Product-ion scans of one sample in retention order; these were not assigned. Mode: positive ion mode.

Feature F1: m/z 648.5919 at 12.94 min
113.043  285 / 123.040  201 / 158.962  211 / 197.078  206 / 226.954  455
242.929  502 / 243.937  206 / 243.968  217 / 254.947  291 / 256.075  201
294.936  201 / 320.158  222 / 362.950  233 / 401.245  206 / 430.912  243
577.375  270 / 645.527  344 / 648.589  999

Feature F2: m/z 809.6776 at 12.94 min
158.963  328 / 174.934  335 / 184.071  999 / 226.950  885 / 235.130  271
243.947  378 / 280.103  293 / 305.198  293 / 430.896  392 / 445.322  293
515.895  371 / 566.887  328 / 583.886  314 / 672.890  300 / 728.460  307
746.522  264 / 806.782  278 / 807.675  414

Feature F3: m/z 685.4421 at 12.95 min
158.962  742 / 226.954  999 / 277.245  542 / 295.177  585 / 311.263  571
321.241  528 / 330.334  685 / 353.385  756 / 395.208  542 / 413.412  542
434.895  571 / 465.212  642 / 488.840  514 / 502.869  514 / 579.504  514
682.484  628 / 683.540  528 / 683.620  785

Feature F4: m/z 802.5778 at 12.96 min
158.963  575 / 184.093  257 / 184.176  318 / 197.064  223 / 226.948  999
347.284  296 / 353.154  223 / 362.925  541 / 374.430  279 / 401.317  251
420.877  296 / 430.912  508 / 498.895  312 / 499.902  234 / 535.172  234
720.120  234 / 746.511  357 / 802.576  273

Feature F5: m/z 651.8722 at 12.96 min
76.994  165 / 107.971  192 / 158.962  135 / 174.939  146 / 175.956  222
191.027  214 / 226.954  999 / 229.119  180 / 242.919  293 / 270.975  143
315.206  169 / 362.927  165 / 365.186  158 / 383.104  180 / 395.948  176
648.588  222 / 649.432  143 / 649.468  161

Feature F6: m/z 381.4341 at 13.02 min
107.967  171 / 175.960  257 / 205.120  158 / 219.177  158 / 233.019  198
243.935  166 / 246.076  225 / 268.160  135 / 292.777  153 / 303.897  203
311.117  184 / 315.185  162 / 324.343  108 / 346.695  162 / 379.218  121
381.432  999

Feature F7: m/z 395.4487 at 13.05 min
113.141  201 / 120.985  175 / 178.990  240 / 188.985  218 / 205.196  192
221.115  196 / 262.114  175 / 265.140  148 / 270.314  305 / 314.148  218
329.242  244 / 330.248  140 / 335.175  161 / 350.803  227 / 357.153  244
393.223  188 / 393.317  236 / 395.450  999

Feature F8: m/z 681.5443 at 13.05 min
100.119  365 / 214.013  380 / 216.921  349 / 222.816  349 / 226.948  999
270.974  396 / 286.932  333 / 304.347  412 / 305.215  349 / 383.245  341
402.402  333 / 482.522  396 / 532.296  349 / 594.175  380 / 613.347  341
618.550  507 / 679.476  658 / 681.543  690

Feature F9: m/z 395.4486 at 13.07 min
66.989  105 / 123.044  79 / 133.956  140 / 226.956  105 / 269.318  124
303.262  63 / 329.246  152 / 330.236  133 / 357.141  92 / 374.980  124
375.180  73 / 379.186  86 / 392.949  86 / 393.211  222 / 393.273  159
393.932  130 / 395.448  999

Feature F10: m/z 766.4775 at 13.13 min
158.962  78 / 184.074  494 / 207.998  95 / 226.950  999 / 227.951  61
228.948  52 / 294.939  111 / 362.925  523 / 430.914  269 / 430.973  46
498.909  90 / 561.522  49 / 578.562  74 / 634.873  92 / 702.857  48
727.458  47 / 764.558  52 / 766.471  78

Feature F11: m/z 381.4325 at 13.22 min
90.974  83 / 106.946  114 / 203.039  127 / 223.969  77 / 227.120  98
242.206  85 / 264.272  87 / 298.342  79 / 309.164  72 / 314.859  79
316.177  79 / 320.845  107 / 321.872  83 / 341.183  72 / 345.096  87
357.807  96 / 360.203  90 / 381.430  999

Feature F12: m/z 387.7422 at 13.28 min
109.098  114 / 167.164  124 / 173.131  124 / 214.919  120 / 232.926  228
234.917  130 / 250.940  182 / 278.199  126 / 286.174  114 / 295.143  124
303.179  184 / 319.205  128 / 338.412  128 / 341.177  999 / 342.177  445
343.182  333 / 357.299  128 / 359.185  366

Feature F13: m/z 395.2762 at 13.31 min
91.037  658 / 140.001  634 / 163.973  670 / 186.926  740 / 217.991  811
232.928  999 / 241.984  682 / 258.129  658 / 285.169  717 / 297.673  764
303.906  670 / 307.903  646 / 322.689  658 / 339.213  694 / 367.187  976
368.195  646 / 377.178  670 / 395.274  646

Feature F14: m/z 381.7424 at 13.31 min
93.069  175 / 158.926  192 / 192.956  208 / 214.916  179 / 216.982  212
232.920  196 / 290.849  245 / 322.879  249 / 330.865  184 / 331.211  200
332.376  236 / 332.405  216 / 336.858  188 / 341.177  999 / 342.853  200
345.861  192 / 345.976  188 / 352.361  175

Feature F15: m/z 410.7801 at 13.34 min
184.077  679 / 193.086  562 / 206.066  445 / 251.144  500 / 299.161  437
308.207  539 / 322.218  445 / 341.178  859 / 341.229  702 / 342.181  476
343.194  648 / 357.230  445 / 359.242  741 / 361.203  999 / 367.188  835
368.188  554 / 405.287  460 / 409.164  445

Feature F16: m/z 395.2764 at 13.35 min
97.064  779 / 120.086  382 / 141.166  375 / 174.995  507 / 245.146  492
262.139  382 / 298.003  389 / 300.910  426 / 307.122  360 / 314.895  478
335.874  367 / 339.877  353 / 341.842  448 / 346.861  397 / 357.237  367
368.208  999 / 389.672  441 / 395.273  404

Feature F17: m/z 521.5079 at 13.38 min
135.890  461 / 150.967  461 / 348.894  509 / 393.726  423 / 395.896  442
402.301  500 / 404.482  577 / 413.258  480 / 442.484  538 / 450.820  432
452.824  490 / 466.740  547 / 473.268  490 / 480.472  538 / 482.700  432
498.486  577 / 500.996  480 / 507.501  999

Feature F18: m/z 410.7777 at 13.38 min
223.134  654 / 240.245  738 / 274.156  630 / 280.906  666 / 312.033  619
316.931  701 / 339.218  904 / 341.194  951 / 343.191  999 / 344.343  701
350.882  666 / 361.203  725 / 367.196  892 / 368.187  833 / 391.216  678
399.172  630 / 405.279  642 / 410.779  714

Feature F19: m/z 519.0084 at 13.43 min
239.096  489 / 327.905  500 / 338.082  782 / 362.862  500 / 363.741  434
386.842  500 / 423.382  467 / 424.377  489 / 424.992  782 / 429.807  500
432.682  445 / 451.500  684 / 480.486  695 / 488.498  673 / 495.774  565
498.485  999 / 507.490  478 / 510.851  576

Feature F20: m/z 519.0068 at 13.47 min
157.144  307 / 363.158  450 / 388.837  328 / 390.761  392 / 399.848  271
402.445  428 / 420.903  307 / 424.470  428 / 433.478  328 / 433.830  357
440.813  357 / 441.816  314 / 442.481  342 / 451.487  371 / 474.871  371
498.494  385 / 498.778  293 / 507.500  999

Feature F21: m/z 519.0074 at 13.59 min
315.188  500 / 348.975  468 / 350.143  635 / 363.871  572 / 394.366  520
395.484  999 / 404.490  677 / 408.854  531 / 413.278  500 / 420.425  572
420.898  531 / 442.485  635 / 448.829  593 / 451.995  572 / 498.986  500
499.510  603 / 507.500  500 / 507.822  479

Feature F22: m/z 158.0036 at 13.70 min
97.989  749 / 116.933  910 / 120.954  714 / 121.936  696 / 133.977  874
135.971  660 / 138.951  660 / 145.089  999 / 152.952  607

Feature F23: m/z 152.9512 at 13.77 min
116.929  202 / 124.005  238 / 124.076  196 / 126.165  166 / 134.942  999
135.098  238 / 152.952  208

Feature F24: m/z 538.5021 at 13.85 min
395.486  360 / 424.483  255 / 428.843  447 / 442.485  584 / 442.970  228
446.864  319 / 451.489  999 / 460.504  228 / 464.874  474 / 480.489  433
489.369  246 / 489.496  260 / 498.487  543 / 498.666  228 / 507.496  347
507.987  233 / 515.199  237 / 516.509  242

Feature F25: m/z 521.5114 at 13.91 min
341.889  384 / 347.880  464 / 380.900  526 / 395.469  500 / 407.821  518
413.877  392 / 418.820  339 / 421.919  348 / 424.489  598 / 435.090  518
436.069  446 / 451.488  999 / 451.522  437 / 460.492  490 / 474.819  731
480.478  696 / 498.486  473 / 507.489  749

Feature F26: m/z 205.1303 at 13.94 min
103.954  288 / 104.958  280 / 117.929  345 / 118.946  352 / 120.950  359
125.951  323 / 130.957  402 / 132.966  331 / 133.016  295 / 142.934  309
156.887  266 / 156.972  999 / 164.983  402 / 170.935  431 / 174.982  259
194.908  251 / 194.928  345 / 199.889  273

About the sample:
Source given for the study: Bryozoan and Tunicates
Acquired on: maXis
Study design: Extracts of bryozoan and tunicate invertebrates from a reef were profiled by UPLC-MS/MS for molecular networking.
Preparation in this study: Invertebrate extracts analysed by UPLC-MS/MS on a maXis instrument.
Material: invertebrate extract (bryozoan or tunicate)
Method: UPLC-MS/MS, maXis
Project: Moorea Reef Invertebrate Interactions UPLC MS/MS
